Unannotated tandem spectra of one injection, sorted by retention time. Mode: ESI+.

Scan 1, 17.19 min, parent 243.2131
#m/z (Th)	INTENSITY
173.1794	999
159.1982	680
201.2346	650
187.1980	629
161.1997	373
147.1711	311
215.1746	304
211.1490	260
135.0553	209
145.1145	189
175.1608	151
225.2049	143
133.1318	110
227.2210	99
149.1384	87
189.1894	83
123.1387	73
119.1273	72

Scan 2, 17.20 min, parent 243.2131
#m/z (Th)	INTENSITY
187.0871	999
173.0756	846
159.0314	610
161.1612	381
211.1682	325
145.1121	317
215.1659	298
147.1356	241
121.1251	227
225.1551	226
133.0810	222
131.0328	147
175.1498	132
193.1213	120
149.1765	114
123.0623	105
105.0570	98
226.1088	78

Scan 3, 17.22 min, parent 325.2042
#m/z (Th)	INTENSITY
293.1127	999
269.1290	674
307.2226	114
237.2025	94
297.1951	60
253.2687	48
235.2832	40
217.0731	37
197.1858	24
280.2567	24
308.2157	23
289.3412	20

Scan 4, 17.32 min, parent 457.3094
#m/z (Th)	INTENSITY
156.0770	999
157.1264	606
399.2719	597
439.2747	475
411.3449	403
440.3314	112
261.1367	67
385.3566	62
383.3723	56
421.2607	55
413.2000	53
401.2516	43
393.3270	41
397.3311	41
375.3275	41
215.0708	34
341.2376	33
419.4013	31

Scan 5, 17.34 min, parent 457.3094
#m/z (Th)	INTENSITY
156.0826	999
439.3185	773
399.2407	762
157.0696	612
411.2843	428
383.3686	117
429.2877	85
425.1327	75
440.4066	69
401.2662	64
433.9399	64
422.3004	63
421.3250	62
393.4703	57
397.4695	57
455.2790	54
400.3177	44
412.3589	37

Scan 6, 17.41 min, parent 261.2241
#m/z (Th)	INTENSITY
243.1788	999
163.0831	136
233.2276	111
215.2671	78
191.1746	77
177.0947	68
149.0761	66
173.1518	56
161.1651	48
187.1044	44
175.2060	44
205.1373	43
151.0811	41
219.2404	39
201.2148	39
147.1682	39
133.0710	36
109.1457	34

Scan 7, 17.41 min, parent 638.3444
#m/z (Th)	INTENSITY
582.2504	999
526.1874	264
581.2457	159
394.0926	90
117.0918	87
393.0894	74
525.1832	63
337.0259	51
175.1337	42
172.2113	28
398.8115	26
292.6874	25
572.2325	24
326.7126	23
226.8704	23
470.1223	23
131.8981	22
147.0707	22

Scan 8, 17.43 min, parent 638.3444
#m/z (Th)	INTENSITY
582.2724	999
621.3632	297
581.3386	175
620.1628	64
630.3027	61
583.3047	51
526.2664	45
233.1978	30
572.6599	29
629.4406	27
603.4356	26
432.1061	25
551.3192	24
564.0101	23
496.3382	21
608.0733	21

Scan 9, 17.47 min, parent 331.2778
#m/z (Th)	INTENSITY
313.1976	999
252.9490	892
314.2256	844
300.1688	409
315.1676	389
254.1705	276
275.1907	272
254.9995	220
248.1956	196
259.1694	195
231.1507	193
295.2404	174
175.0401	153
271.2231	153
191.0980	150
223.1777	136
285.1425	126
203.1965	125

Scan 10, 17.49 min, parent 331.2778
#m/z (Th)	INTENSITY
313.2638	999
314.2409	969
252.9515	950
255.0652	537
275.1527	389
248.1994	267
175.1228	233
223.2096	209
219.0186	193
254.0667	193
177.0642	188
315.2630	182
203.1250	177
303.2890	174
300.0493	169
259.2161	168
285.2175	156
231.2768	146

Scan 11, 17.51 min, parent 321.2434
#m/z (Th)	INTENSITY
156.0969	999
303.1827	460
233.2083	317
235.2881	125
289.2604	120
304.2618	84
265.1125	80
285.2047	61
249.1213	55
279.2289	50
275.1340	48
223.1178	44
245.1133	38
276.2215	38
209.1278	36
247.0858	34
286.2530	32
195.0767	30

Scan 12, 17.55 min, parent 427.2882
#m/z (Th)	INTENSITY
315.1121	999
409.3218	330
329.1262	308
381.2542	124
391.3686	98
321.2361	89
219.1069	87
339.2483	73
410.3854	57
359.1616	55
363.2333	55
311.2558	50
217.0639	35
357.2860	33
358.1755	33
163.1788	32
371.2191	31
277.2635	29

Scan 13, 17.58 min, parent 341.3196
#m/z (Th)	INTENSITY
296.2104	999
299.2251	385
281.2679	370
323.2068	220
324.3132	79
263.2874	47
297.0628	36
279.1729	30
309.1616	29
285.2327	27
295.2183	22
267.3052	22
245.1502	20

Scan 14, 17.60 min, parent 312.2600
#m/z (Th)	INTENSITY
183.0579	999
295.1773	443
294.2000	332
277.1639	205
240.1268	134
239.2262	50
185.1712	26
280.2129	21
276.2472	20

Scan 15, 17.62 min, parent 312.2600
#m/z (Th)	INTENSITY
183.0274	999
295.1571	496
294.1850	378
277.1644	210
240.1581	174
239.1534	41
259.1943	24
185.1496	22
280.2414	21

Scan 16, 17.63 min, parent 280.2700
#m/z (Th)	INTENSITY
263.2091	999
245.2047	430
262.2240	213
244.1988	69
165.1870	48
135.0840	42
179.2216	42
127.1181	41
210.1398	40
128.0748	37
184.1711	35
196.1523	32
170.1773	32
149.1281	30
142.1512	28
263.9343	27
163.1921	26
156.1216	25

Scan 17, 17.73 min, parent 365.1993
#m/z (Th)	INTENSITY
347.2236	999
333.1688	278
305.1709	265
348.2346	206
319.2099	141
309.0624	122
293.1392	111
337.1654	100
235.0627	95
320.2375	82
291.0214	81
321.1786	75
201.1232	62
306.1948	61
307.1776	57
193.1332	56
275.2982	56
283.0609	52

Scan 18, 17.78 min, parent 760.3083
#m/z (Th)	INTENSITY
760.3136	999
314.2758	156
508.1111	41
315.3412	22
268.2617	15
742.6913	14
743.5020	14
183.9588	12
505.1484	9
730.3418	8
503.2032	7
476.0032	6
281.0220	6
672.6708	5
520.0140	5
294.3299	5

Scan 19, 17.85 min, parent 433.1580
#m/z (Th)	INTENSITY
377.0835	999
320.9984	458
279.0625	279
244.9970	119
215.1294	107
223.0132	95
415.4093	90
322.8717	78
335.2693	75
416.4202	62
201.1662	52
378.1147	43
271.2846	40
226.9788	37
414.7589	31
158.9997	28
187.1743	23

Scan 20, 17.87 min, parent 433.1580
#m/z (Th)	INTENSITY
377.0874	999
320.9845	487
279.0761	311
322.8839	125
244.9677	121
223.0483	119
215.1243	117
415.3975	93
335.1419	80
378.1291	45
416.3762	44
226.9904	32
271.2483	28
159.0652	27
318.8836	25
201.1958	22
388.2136	21
322.0168	20

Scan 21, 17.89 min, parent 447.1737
#m/z (Th)	INTENSITY
391.1017	999
335.0869	628
417.1588	539
361.0905	310
241.1438	293
176.9743	279
271.1900	154
215.0807	148
279.0811	145
258.9935	119
223.0202	84
387.1737	68
147.0196	60
159.0322	55
185.2174	49
418.0920	47
429.2674	46
331.1588	46

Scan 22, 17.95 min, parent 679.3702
#m/z (Th)	INTENSITY
662.4650	999
661.2853	781
597.5295	299
359.1728	298
623.4140	282
653.2152	268
601.7731	254
607.5020	244
367.0222	196
223.1888	196
412.1929	192
309.3579	185
369.3773	180
447.2759	177
673.3593	173
591.6379	172
644.3652	170
621.5700	169

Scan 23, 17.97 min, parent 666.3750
#m/z (Th)	INTENSITY
621.3145	999
509.1888	401
565.2520	153
335.1795	106
279.1165	85
453.1260	60
271.2075	58
433.1580	49
215.1445	31
223.0535	30

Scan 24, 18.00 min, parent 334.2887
#m/z (Th)	INTENSITY
159.0813	999
223.0531	977
316.2665	825
241.0646	807
317.2469	504
278.2128	413
241.2744	319
174.1511	296
317.2742	289
305.0361	278
259.1259	201
274.2280	188
91.0551	173
187.0320	151
247.7931	148
202.0876	146
147.0792	145
186.0239	143

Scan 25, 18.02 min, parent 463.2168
#m/z (Th)	INTENSITY
407.1055	999
275.0103	413
351.0432	152
369.1663	61
147.1182	60
412.9443	37
363.4455	37
264.8206	35
292.0798	32
125.1513	31
194.9917	31
95.0263	31
409.3944	30
109.1037	27

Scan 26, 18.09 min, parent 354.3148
#m/z (Th)	INTENSITY
103.1261	999
336.2505	915
337.2931	906
175.0922	530
280.2560	269
267.0106	267
309.2357	238
319.2984	191
298.1992	160
308.1970	151
312.3403	102
318.2628	98
282.3416	70
322.2163	67
297.2737	67
255.1769	66
262.2150	64
284.3436	55

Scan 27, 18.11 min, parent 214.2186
#m/z (Th)	INTENSITY
196.1724	999
158.0505	829
197.2344	252
102.0645	206
178.1396	125
179.2245	122
147.8664	122
182.2123	122
181.1811	104
140.0326	92
144.1231	65
142.0406	51
121.0397	47
116.1113	47
130.0956	46
171.9929	45
151.1725	45
157.0983	39

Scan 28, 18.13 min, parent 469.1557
#m/z (Th)	INTENSITY
452.3829	999
439.1775	672
451.3457	546
383.1603	277
397.2708	145
235.0678	79
423.4917	67
433.2869	64
401.2104	54
375.3170	52
409.1884	49
424.2990	43
440.1204	42
199.0131	34
441.1394	29
460.8004	27
411.3226	26
379.2797	25

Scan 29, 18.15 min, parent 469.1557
#m/z (Th)	INTENSITY
452.3642	999
439.1252	690
451.2066	491
383.0679	401
397.2743	124
423.2636	109
235.0202	87
460.2563	76
413.1206	48
375.1664	48
461.0283	47
437.2860	38
433.4717	35
381.3267	29
303.0620	28
409.3529	21
331.1840	20

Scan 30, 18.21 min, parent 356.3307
#m/z (Th)	INTENSITY
339.3079	999
227.1884	756
311.3184	369
320.2896	290
338.3658	258
282.2168	104
296.2173	90
266.2127	87
268.0573	72
256.2002	66
326.1042	65
264.3122	64
255.1014	56
341.0573	53
268.8991	45
298.0883	44
313.2287	41
347.2567	40

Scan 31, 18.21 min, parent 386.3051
#m/z (Th)	INTENSITY
311.0854	999
386.3020	186
293.0743	61
233.0374	56
262.0858	52
376.2623	41
226.7877	39
274.1652	38
95.9578	34

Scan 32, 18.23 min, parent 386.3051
#m/z (Th)	INTENSITY
369.2198	999
331.1455	528
368.3506	370
341.2222	330
323.2589	301
299.2593	160
241.2823	135
350.9575	110
287.1774	110
327.2906	107
354.0494	95
314.3253	90
325.6857	86
214.2150	79
378.1195	64
315.2440	57
340.2165	54
366.1778	54

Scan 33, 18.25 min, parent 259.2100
#m/z (Th)	INTENSITY
241.2029	999
159.1126	217
145.0983	126
185.1793	95
173.1459	66
157.0598	57
161.1262	43
213.2221	40
171.1461	37
199.2153	26
125.1015	25
241.9628	23
229.0010	21

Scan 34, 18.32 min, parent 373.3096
#m/z (Th)	INTENSITY
228.1378	999
182.1244	734
355.2473	246
147.0605	232
328.2511	177
165.1944	152
327.3835	151
227.1763	137
157.1075	125
212.2234	120
314.3071	112
175.1446	110
133.1193	102
357.1444	100
211.2522	94
317.2284	79
356.3101	67
313.1644	51

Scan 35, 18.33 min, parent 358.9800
#m/z (Th)	INTENSITY
358.9828	999
116.0538	456
229.9747	291
239.9704	46
283.0381	33
152.0143	14
211.9637	10

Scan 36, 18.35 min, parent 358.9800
#m/z (Th)	INTENSITY
341.2489	999
313.3438	510
211.9566	487
283.0787	484
314.2441	233
191.1883	224
340.3517	218
116.1082	175
230.1783	162
323.2360	146
327.2392	145
286.2914	129
207.2166	128
235.1665	110
298.2080	106
297.3054	104
269.2971	94
317.2552	91

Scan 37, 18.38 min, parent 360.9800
#m/z (Th)	INTENSITY
360.9803	999
116.0538	487
231.9727	247
229.9747	56
241.9683	37
117.0573	37
118.0496	36
285.0361	29
305.0963	21
343.1721	21
230.9780	17

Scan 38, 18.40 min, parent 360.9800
#m/z (Th)	INTENSITY
343.2220	999
305.1278	659
333.1866	399
319.2301	279
116.0843	175
317.2244	102
342.4252	95
213.9745	93
301.1816	84
329.1519	82
117.1499	81
325.1491	76
285.1255	76
315.3930	74
328.1610	58
289.1030	50
212.0368	45
263.1286	35

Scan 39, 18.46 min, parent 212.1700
#m/z (Th)	INTENSITY
195.0794	999
177.0740	661
194.1134	367
159.0837	186
149.0451	128
135.0912	57
116.0840	24

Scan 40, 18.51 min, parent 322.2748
#m/z (Th)	INTENSITY
305.2619	999
304.2676	405
277.2479	249
276.2573	129
116.0749	79
115.0433	78
262.1575	58
287.1703	39
264.1781	37
266.0941	33
184.0966	28
149.0517	27
234.2672	26
295.0951	23
210.9065	22
258.0966	21
209.1820	20

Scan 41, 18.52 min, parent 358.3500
#m/z (Th)	INTENSITY
116.0538	999
229.9748	597
239.9705	95
283.0384	66
152.0144	28
211.9635	25

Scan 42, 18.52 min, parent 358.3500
#m/z (Th)	INTENSITY
313.2083	999
340.2601	338
283.0072	304
211.9802	213
341.1669	171
286.2130	157
191.0756	138
226.9875	113
287.8471	94
246.1798	94
295.1126	93
320.3062	88
116.0620	87
266.2163	86
229.1374	81
299.0787	74
315.1566	71
301.1248	66

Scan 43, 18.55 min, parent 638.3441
#m/z (Th)	INTENSITY
582.2510	999
526.1868	701
393.0879	458
394.0924	350
337.0265	342
525.1850	187
338.0311	165
581.2477	161
470.1234	90
147.1180	83
469.1216	67
601.9285	55
539.2479	54
292.7585	52
148.1215	48
205.7793	46
231.8999	42
585.0433	42

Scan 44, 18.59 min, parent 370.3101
#m/z (Th)	INTENSITY
325.1946	999
215.0360	487
158.9541	215
307.2735	71
290.2360	55
328.9198	48
164.9570	36
353.1580	35
325.8133	33
83.0618	31
211.0195	29
294.2159	27
352.3581	26
195.0863	23
100.9865	22
289.2416	21

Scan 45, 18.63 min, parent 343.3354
#m/z (Th)	INTENSITY
325.2260	999
313.0083	879
299.2644	602
298.2751	556
94.8789	455
217.1488	419
333.3220	419
93.0293	391
102.9179	384
280.9842	384

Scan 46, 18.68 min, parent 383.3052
#m/z (Th)	INTENSITY
271.1781	999
365.3211	457
327.1619	178
311.1503	104
341.3582	93
269.2636	67
366.2668	65
325.3272	59
296.2757	59
351.2554	54
307.2915	46
338.3051	44
323.2925	44
199.2126	43
308.3199	43
297.1554	40
309.3465	37
177.1465	31

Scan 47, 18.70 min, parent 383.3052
#m/z (Th)	INTENSITY
271.1439	999
365.3293	421
327.1984	150
296.2761	96
311.2825	95
269.2905	82
338.3014	77
366.2325	64
307.2446	63
323.2543	60
325.3843	59
341.3084	58
308.2097	49
347.2392	46
199.1834	44
277.3123	42
272.1837	42
255.2896	33

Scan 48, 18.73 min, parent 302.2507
#m/z (Th)	INTENSITY
285.1953	999
284.3143	582
267.2975	220
259.9843	106
264.2841	95
242.2701	87
219.2795	82
227.0298	61
232.2179	60
240.2026	58
210.0968	47
243.1975	45
174.1217	41
195.1060	36
239.1824	36
135.0512	32
206.1215	31
170.1051	31

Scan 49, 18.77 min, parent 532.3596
#m/z (Th)	INTENSITY
487.2780	999
431.3159	416
488.0963	180
432.2595	63
375.2958	38

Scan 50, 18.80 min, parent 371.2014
#m/z (Th)	INTENSITY
215.0053	999
158.9892	506
215.9996	179
164.9805	78
83.0804	74
315.0710	67
211.0646	64
159.9901	57
101.0211	51
316.1340	22

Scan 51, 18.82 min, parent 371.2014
#m/z (Th)	INTENSITY
215.0383	999
158.9939	492
216.0167	201
165.0095	79
83.0678	75
210.9937	71
315.1121	60
159.9564	53
101.0551	51

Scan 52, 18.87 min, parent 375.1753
#m/z (Th)	INTENSITY
319.1123	999
375.1754	686
263.0493	419

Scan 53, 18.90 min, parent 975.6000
#m/z (Th)	INTENSITY
488.3173	999
487.3064	583
489.3120	500
375.1452	493
376.1482	420
432.2267	387
431.2582	295
433.2106	197
377.1386	169
319.1622	100
320.2043	78
263.0954	59
264.0859	42
321.1873	33

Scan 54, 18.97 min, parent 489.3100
#m/z (Th)	INTENSITY
377.1807	999
376.1797	546
433.2432	313
375.1668	177
431.2212	143
320.1176	102
321.1184	102
304.0486	50
374.1407	49
403.0626	47
432.2437	44
432.2261	43
261.0762	41
304.7107	41
201.8390	39
351.7589	37
201.8991	37
467.3610	37

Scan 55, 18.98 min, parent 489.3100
#m/z (Th)	INTENSITY
433.2441	999
432.2766	297
377.2090	102
376.2073	56
431.4149	31
434.1058	22

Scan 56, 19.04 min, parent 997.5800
#m/z (Th)	INTENSITY
510.3239	999
511.3344	614
509.3064	553

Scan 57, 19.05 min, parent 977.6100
#m/z (Th)	INTENSITY
489.2994	999
490.3235	678
488.3047	658
376.1533	520
377.1771	430
433.2352	397
432.1957	380
378.1459	253
375.1519	244
921.5327	232
491.2698	206
487.3139	197
434.2922	185
431.2574	136
379.2164	77
435.3048	76
320.2012	71
321.1265	64

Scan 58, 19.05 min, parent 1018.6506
#m/z (Th)	INTENSITY
531.3260	999
532.3315	801
1000.7474	39
916.5530	38
906.5490	27

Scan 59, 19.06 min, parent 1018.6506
#m/z (Th)	INTENSITY
532.2991	999
531.3271	860
510.4488	28

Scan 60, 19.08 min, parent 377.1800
#m/z (Th)	INTENSITY
321.1177	999
377.1810	876
320.1153	375
265.0544	278
264.0522	225
263.0479	55
319.1126	45
375.1610	22

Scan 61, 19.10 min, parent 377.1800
#m/z (Th)	INTENSITY
320.0998	999
321.0737	450
319.1033	233
264.0343	31
321.6824	24

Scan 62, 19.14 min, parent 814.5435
#m/z (Th)	INTENSITY
796.6168	999
489.1765	916
490.1238	714
629.5845	527
797.5468	480
184.0293	455
325.2213	440
327.2656	438
331.8159	429
374.2640	370
643.2660	347
326.2112	325
551.3790	310
798.2111	304
476.2474	289
210.1441	214
548.8236	193
674.3728	191

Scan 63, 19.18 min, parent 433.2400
#m/z (Th)	INTENSITY
377.1691	999
376.2061	226
320.9410	160
279.0979	65
322.9816	57
222.9589	33
245.0470	31
375.2286	31

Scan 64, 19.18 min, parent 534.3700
#m/z (Th)	INTENSITY
489.3069	999
433.2439	997
432.2403	515
534.3644	470
377.1801	383
376.1797	296
488.3043	203
375.1748	47
431.2402	36
361.7614	25
292.9201	24
325.2412	24
211.9816	23
110.1150	23
109.8532	23

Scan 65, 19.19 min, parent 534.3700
#m/z (Th)	INTENSITY
488.2971	999
489.2772	664
432.2160	217
433.2142	118
487.3586	103
431.2541	60
489.9352	36

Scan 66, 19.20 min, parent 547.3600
#m/z (Th)	INTENSITY
376.1768	999
319.1004	916
375.1769	890
507.8958	448
534.9602	423
175.1980	393
491.1538	391
203.8845	381
362.2789	380
397.3112	354
352.2903	345
264.7625	338
121.1137	335

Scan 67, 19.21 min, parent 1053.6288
#m/z (Th)	INTENSITY
567.5275	999
509.3496	870
997.4241	729
1018.9594	463
995.1316	454
585.3936	380
683.6191	341
859.3760	279
1009.7129	234
898.3528	202
770.3673	128
996.0447	126
318.9933	109

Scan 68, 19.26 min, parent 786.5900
#m/z (Th)	INTENSITY
375.1748	999
282.2812	936
431.2377	502
265.2548	113
184.0746	85
247.2451	77
487.3018	65
319.1104	57
227.2020	36
731.2319	24
430.2190	23
97.1021	22
376.1557	21
432.0687	20
665.5566	20

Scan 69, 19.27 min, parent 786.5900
#m/z (Th)	INTENSITY
282.2152	999
300.1978	453
487.2658	205
768.5223	109
247.2489	70
265.1933	59
431.2216	40
299.3275	31
283.0261	26

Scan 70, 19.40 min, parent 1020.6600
#m/z (Th)	INTENSITY
965.4475	999
532.3905	715
533.4761	471
531.4492	332
992.1387	212
943.7239	202
534.2712	172
690.5388	169
1003.4727	167
908.7054	165
963.4181	154
993.5380	119
985.7228	92
960.6527	91
589.3846	76
677.5275	66
774.5259	52

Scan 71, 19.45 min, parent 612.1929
#m/z (Th)	INTENSITY
279.1168	999
539.1044	519
595.1670	422
223.0537	375
335.1800	304
271.2079	243
565.1567	130
215.1450	127
483.0420	125
407.0092	77
260.9940	51
213.1662	47
193.0429	44
556.1734	43
163.0171	41
243.1761	37
147.1182	33
357.0716	32

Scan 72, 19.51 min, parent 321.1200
#m/z (Th)	INTENSITY
321.1177	999
265.0544	936
264.0522	347
263.0493	37

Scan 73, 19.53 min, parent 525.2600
#m/z (Th)	INTENSITY
525.2552	999
469.1187	12

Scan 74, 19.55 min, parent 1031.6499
#m/z (Th)	INTENSITY
975.4508	999
919.3848	208
942.3585	69
186.7968	69
407.4547	68
561.9644	67
822.4583	67
205.8313	66
820.4600	64
743.1865	60
684.4767	60
134.0478	60
987.0477	58
370.1674	55
253.7382	55
801.0704	55
152.8934	54
817.6641	54

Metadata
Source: Mus musculus
MS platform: LTQ Orbitrap Velos
Preparation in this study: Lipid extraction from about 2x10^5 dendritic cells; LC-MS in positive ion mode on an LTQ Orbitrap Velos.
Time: 4 h
Material: dendritic cells
Method: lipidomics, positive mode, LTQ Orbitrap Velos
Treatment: mock inoculum
Title: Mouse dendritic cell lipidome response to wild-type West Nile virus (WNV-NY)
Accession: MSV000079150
